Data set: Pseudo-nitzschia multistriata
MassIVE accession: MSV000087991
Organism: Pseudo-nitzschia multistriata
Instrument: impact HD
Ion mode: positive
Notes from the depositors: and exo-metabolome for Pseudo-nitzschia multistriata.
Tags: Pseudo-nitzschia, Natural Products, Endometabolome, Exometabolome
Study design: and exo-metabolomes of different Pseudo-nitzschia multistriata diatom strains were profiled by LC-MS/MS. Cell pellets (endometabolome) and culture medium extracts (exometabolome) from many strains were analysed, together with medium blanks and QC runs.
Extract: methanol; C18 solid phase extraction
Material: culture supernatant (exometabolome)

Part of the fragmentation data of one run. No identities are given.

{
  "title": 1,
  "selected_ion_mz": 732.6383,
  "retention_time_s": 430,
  "peaks": [[281.230,999],[282.233,194],[309.264,237],[310.269,42],[337.296,31],[732.638,31]]
}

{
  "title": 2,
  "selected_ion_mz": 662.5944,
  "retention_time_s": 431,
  "peaks": [[255.212,999],[256.215,171],[283.246,798],[284.249,152],[495.261,31]]
}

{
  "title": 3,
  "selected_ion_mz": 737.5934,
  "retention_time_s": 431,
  "peaks": [[281.227,7],[282.236,8],[309.260,9],[581.441,13],[735.611,16],[737.593,999]]
}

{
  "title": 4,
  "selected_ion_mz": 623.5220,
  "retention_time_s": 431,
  "peaks": [[123.004,6],[268.248,5],[296.279,8],[393.963,8],[413.975,9],[415.966,6],[455.979,6],[475.991,8],[477.984,18],[540.004,43],[541.013,6],[558.014,11],[621.534,7],[623.523,999]]
}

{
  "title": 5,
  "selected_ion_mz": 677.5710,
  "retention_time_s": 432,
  "peaks": [[89.015,10],[123.004,21],[181.056,17],[210.053,10],[253.084,10],[255.210,44],[271.098,10],[283.247,44],[284.245,19],[297.262,10],[309.264,14],[310.268,10],[319.172,10],[439.191,12],[495.259,40],[496.262,11],[551.328,53],[552.330,20],[559.470,18],[601.463,11],[607.390,40],[608.400,18],[663.454,19],[664.472,10],[674.548,10],[675.371,23],[675.556,125],[677.571,999]]
}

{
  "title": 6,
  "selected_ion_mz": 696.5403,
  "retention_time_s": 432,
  "peaks": [[181.059,35],[195.073,39],[197.049,46],[213.049,40],[351.277,34],[423.298,147],[424.309,39],[451.333,43],[452.339,32],[493.388,39],[507.399,49],[535.426,41],[565.442,154],[566.448,68],[579.457,172],[580.456,63],[593.466,97],[594.473,38],[607.491,195],[608.495,46],[621.498,61],[622.514,50],[633.544,618],[634.545,261],[635.548,39],[693.566,999],[694.486,50],[694.569,628]]
}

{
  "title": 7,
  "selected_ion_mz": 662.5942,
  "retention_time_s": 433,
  "peaks": [[255.212,999],[256.215,178],[283.246,779],[284.249,153]]
}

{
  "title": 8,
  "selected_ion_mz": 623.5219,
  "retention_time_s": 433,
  "peaks": [[475.989,5],[477.985,8],[540.001,18],[558.014,7],[623.522,999]]
}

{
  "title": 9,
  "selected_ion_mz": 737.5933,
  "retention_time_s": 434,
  "peaks": [[137.099,6],[147.084,6],[179.037,6],[209.055,10],[251.102,6],[255.098,10],[283.242,13],[297.121,7],[355.196,6],[363.164,7],[387.226,6],[467.329,14],[493.277,6],[495.272,8],[513.257,7],[551.332,11],[563.499,6],[567.416,31],[569.410,6],[581.431,8],[607.385,6],[677.569,12],[678.576,13],[734.551,14],[734.585,18],[735.465,7],[735.594,39],[737.593,999]]
}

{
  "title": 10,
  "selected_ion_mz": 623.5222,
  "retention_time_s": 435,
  "peaks": [[296.279,6],[393.959,6],[415.961,6],[455.981,6],[477.980,7],[540.003,20],[558.015,9],[621.506,6],[623.522,999]]
}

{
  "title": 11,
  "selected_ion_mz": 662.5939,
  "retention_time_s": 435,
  "peaks": [[255.211,999],[256.215,178],[283.245,800],[284.249,150],[439.197,42],[495.262,151],[496.262,49],[551.327,84],[552.325,46],[607.388,52]]
}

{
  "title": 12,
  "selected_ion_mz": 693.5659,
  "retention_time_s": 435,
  "peaks": [[337.296,15],[427.296,16],[551.428,6],[633.543,16],[693.566,999]]
}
